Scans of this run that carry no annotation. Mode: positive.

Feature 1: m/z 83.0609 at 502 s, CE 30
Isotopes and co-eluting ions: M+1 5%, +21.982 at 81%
52.3976 (11), 56.0501 (57), 60.4103 (14), 61.8029 (13), 61.8683 (11), 64.6281 (13), 67.4075 (12), 83.0609 (999)

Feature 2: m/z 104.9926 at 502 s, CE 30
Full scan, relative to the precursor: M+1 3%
60.0814 (999), 61.0848 (660), 66.0603 (494), 72.9822 (542)

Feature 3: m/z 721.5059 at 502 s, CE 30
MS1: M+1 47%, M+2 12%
59.0611 (999)

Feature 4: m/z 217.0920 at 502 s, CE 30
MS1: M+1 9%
176.0658 (999)

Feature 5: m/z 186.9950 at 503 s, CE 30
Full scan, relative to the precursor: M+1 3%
104.9926 (999)

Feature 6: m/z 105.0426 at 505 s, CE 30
60.0813 (999), 61.0847 (781), 61.0875 (374), 85.8977 (556)

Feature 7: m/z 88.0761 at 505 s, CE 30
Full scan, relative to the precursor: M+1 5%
56.0806 (101), 59.0498 (559), 70.0654 (120), 88.0761 (999)

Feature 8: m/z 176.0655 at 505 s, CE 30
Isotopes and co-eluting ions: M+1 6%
87.0443 (5), 117.0546 (21), 176.0655 (999)

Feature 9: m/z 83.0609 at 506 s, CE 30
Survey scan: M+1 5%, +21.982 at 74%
56.0501 (35), 83.0609 (999)

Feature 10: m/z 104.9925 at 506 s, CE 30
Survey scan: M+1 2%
56.0344 (386), 60.0813 (466), 61.0847 (999), 77.0489 (381)

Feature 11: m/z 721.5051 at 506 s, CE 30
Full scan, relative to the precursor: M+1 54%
59.0611 (999)

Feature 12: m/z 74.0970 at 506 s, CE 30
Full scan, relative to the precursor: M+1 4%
56.0501 (22), 57.0454 (134), 74.0970 (999)

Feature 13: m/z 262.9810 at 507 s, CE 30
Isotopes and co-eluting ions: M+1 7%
104.9926 (999)

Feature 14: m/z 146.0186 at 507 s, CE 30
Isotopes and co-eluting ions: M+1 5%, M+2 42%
56.9822 (866), 63.0455 (906), 85.8929 (973), 101.8872 (818), 103.0098 (805), 104.9923 (940), 118.0655 (897), 128.1068 (999)

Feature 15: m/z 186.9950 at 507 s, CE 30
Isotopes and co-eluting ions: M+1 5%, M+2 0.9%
104.9926 (999)

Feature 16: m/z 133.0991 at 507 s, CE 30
70.0738 (40), 82.8953 (37), 86.0968 (270), 87.1002 (999)

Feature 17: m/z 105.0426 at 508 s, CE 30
52.4402 (351), 60.0814 (816), 61.0847 (999), 69.4048 (387), 79.3966 (383), 82.7864 (360)

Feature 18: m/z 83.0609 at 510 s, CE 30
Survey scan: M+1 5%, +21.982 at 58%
55.4210 (11), 56.0501 (35), 64.3650 (11), 64.9583 (11), 66.4425 (13), 67.7387 (11), 68.4704 (11), 71.4604 (10), 73.3505 (11), 80.4309 (13), 83.0608 (999)

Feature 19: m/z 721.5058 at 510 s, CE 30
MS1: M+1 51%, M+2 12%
59.0611 (999)

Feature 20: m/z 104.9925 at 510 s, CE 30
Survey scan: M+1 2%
51.9520 (391), 60.0814 (519), 61.0848 (999), 79.9484 (366)

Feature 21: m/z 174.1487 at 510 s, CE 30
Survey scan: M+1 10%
130.1226 (11), 174.1487 (999)

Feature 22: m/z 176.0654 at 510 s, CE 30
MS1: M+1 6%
117.0546 (21), 118.0864 (9), 135.0026 (5), 176.0656 (999)

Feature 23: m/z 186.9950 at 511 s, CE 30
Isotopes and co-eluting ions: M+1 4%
85.0289 (39), 104.9926 (999)

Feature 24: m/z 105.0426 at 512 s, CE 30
55.7395 (253), 60.5025 (281), 61.0847 (999), 66.9294 (322), 69.3719 (292), 79.1813 (300), 79.3490 (341), 82.8064 (276), 89.7718 (275)

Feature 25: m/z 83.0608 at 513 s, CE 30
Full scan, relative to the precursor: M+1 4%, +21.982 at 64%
56.0501 (35), 63.0095 (10), 65.0126 (10), 83.0609 (999)

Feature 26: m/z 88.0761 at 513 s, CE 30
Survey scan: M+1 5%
57.9515 (62), 59.0498 (449), 70.0656 (238), 88.0762 (999)

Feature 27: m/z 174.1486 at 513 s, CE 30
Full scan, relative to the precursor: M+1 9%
130.1228 (10), 174.1489 (999)

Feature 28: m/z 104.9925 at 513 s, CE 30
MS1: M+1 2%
57.9315 (370), 60.0814 (999), 61.0848 (832)

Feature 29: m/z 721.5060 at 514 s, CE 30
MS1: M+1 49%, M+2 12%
59.0611 (999)

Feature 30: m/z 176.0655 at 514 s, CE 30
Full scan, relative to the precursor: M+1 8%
117.0548 (8), 176.0656 (999)

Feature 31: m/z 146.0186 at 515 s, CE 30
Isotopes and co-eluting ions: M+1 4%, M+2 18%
110.0752 (362), 118.0649 (999), 126.0507 (396), 140.9554 (456)

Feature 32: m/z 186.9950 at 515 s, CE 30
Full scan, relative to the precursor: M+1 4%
85.0288 (55), 104.9926 (999)

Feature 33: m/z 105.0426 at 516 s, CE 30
57.9161 (580), 57.9213 (614), 61.0848 (999)

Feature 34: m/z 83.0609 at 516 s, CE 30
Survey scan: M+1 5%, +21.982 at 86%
56.0502 (38), 71.9107 (8), 75.9207 (8), 83.0609 (999)

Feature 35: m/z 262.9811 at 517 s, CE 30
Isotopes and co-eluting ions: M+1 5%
104.9927 (999)

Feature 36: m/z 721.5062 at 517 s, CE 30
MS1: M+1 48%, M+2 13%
59.0611 (999)

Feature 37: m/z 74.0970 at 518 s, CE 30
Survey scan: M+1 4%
56.0501 (27), 57.0341 (10), 57.0454 (21), 74.0970 (999)

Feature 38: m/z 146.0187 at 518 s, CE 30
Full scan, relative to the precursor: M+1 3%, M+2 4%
55.4818 (878), 62.3287 (792), 80.1321 (812), 127.1014 (999)

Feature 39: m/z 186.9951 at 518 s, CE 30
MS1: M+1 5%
104.9926 (999)

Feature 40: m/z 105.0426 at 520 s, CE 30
55.3800 (552), 60.0814 (853), 61.0848 (999), 71.4013 (640), 78.5519 (546), 102.6657 (561)

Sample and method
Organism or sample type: Mus musculus
Acquired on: Thermo Q Exactive HF-X Orbitrap
Genotype: hepatic Pptc7 knockout
Treatment: fasting 18 h
Extract: acetonitrile/methanol/water 4/4/2
Method: HILIC positive mode
Material: Liver
Sample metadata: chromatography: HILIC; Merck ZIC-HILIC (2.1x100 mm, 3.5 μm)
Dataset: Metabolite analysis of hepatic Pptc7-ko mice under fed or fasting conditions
